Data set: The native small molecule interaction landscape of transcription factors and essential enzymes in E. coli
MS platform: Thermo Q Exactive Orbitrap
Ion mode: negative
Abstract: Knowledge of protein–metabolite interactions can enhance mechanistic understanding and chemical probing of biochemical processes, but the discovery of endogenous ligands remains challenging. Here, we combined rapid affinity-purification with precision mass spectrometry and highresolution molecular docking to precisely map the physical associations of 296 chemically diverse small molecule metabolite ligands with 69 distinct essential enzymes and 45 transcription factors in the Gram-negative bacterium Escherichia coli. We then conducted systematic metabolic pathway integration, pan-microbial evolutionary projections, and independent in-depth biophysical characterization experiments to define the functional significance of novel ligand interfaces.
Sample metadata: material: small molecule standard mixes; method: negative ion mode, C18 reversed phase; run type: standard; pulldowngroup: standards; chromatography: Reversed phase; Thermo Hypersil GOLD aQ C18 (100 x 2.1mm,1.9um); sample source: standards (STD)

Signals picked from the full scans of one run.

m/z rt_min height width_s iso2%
447.855 2.40 2.4e4 5 -
464.951 2.40 1.8e4 8 -
638.882 2.40 1.6e4 9 -
405.098 2.40 1.5e4 7 -
372.902 2.40 1.1e4 14 -
326.985 2.42 7.2e4 10 -
453.018 2.42 5.9e4 8 -
492.946 2.42 5.8e4 9 -
482.924 2.42 5.5e4 11 -
368.937 2.42 5.0e4 10 -
540.895 2.42 4.7e4 10 -
322.976 2.42 4.6e4 10 -
334.993 2.42 3.2e4 11 -
480.929 2.42 3.2e4 9 -
298.990 2.42 3.2e4 9 -
336.990 2.42 3.0e4 10 -
316.994 2.42 3.0e4 14 -
582.976 2.42 2.6e4 7 -
396.939 2.42 2.2e4 8 -
370.934 2.42 1.9e4 7 -
251.041 2.42 1.7e4 9 -
294.049 2.42 1.6e4 19 -
223.001 2.42 1.6e4 5 -
394.150 2.42 1.5e4 5 -
485.187 2.42 1.3e4 5 -
642.858 2.42 1.2e4 4 -
428.949 2.42 1.1e4 9 -
279.036 2.44 1.3e5 10 14
415.071 2.44 1.2e5 6 -
233.030 2.44 1.2e5 10 69
424.971 2.44 9.8e4 9 -
285.080 2.44 8.2e4 69 -
205.035 2.44 7.7e4 8 -
331.119 2.44 7.2e4 6 -
499.023 2.44 6.1e4 8 -
253.001 2.44 5.3e4 9 -
529.034 2.44 4.4e4 9 -
233.042 2.44 4.0e4 9 -
203.002 2.44 3.7e4 8 -
284.985 2.44 3.4e4 9 -
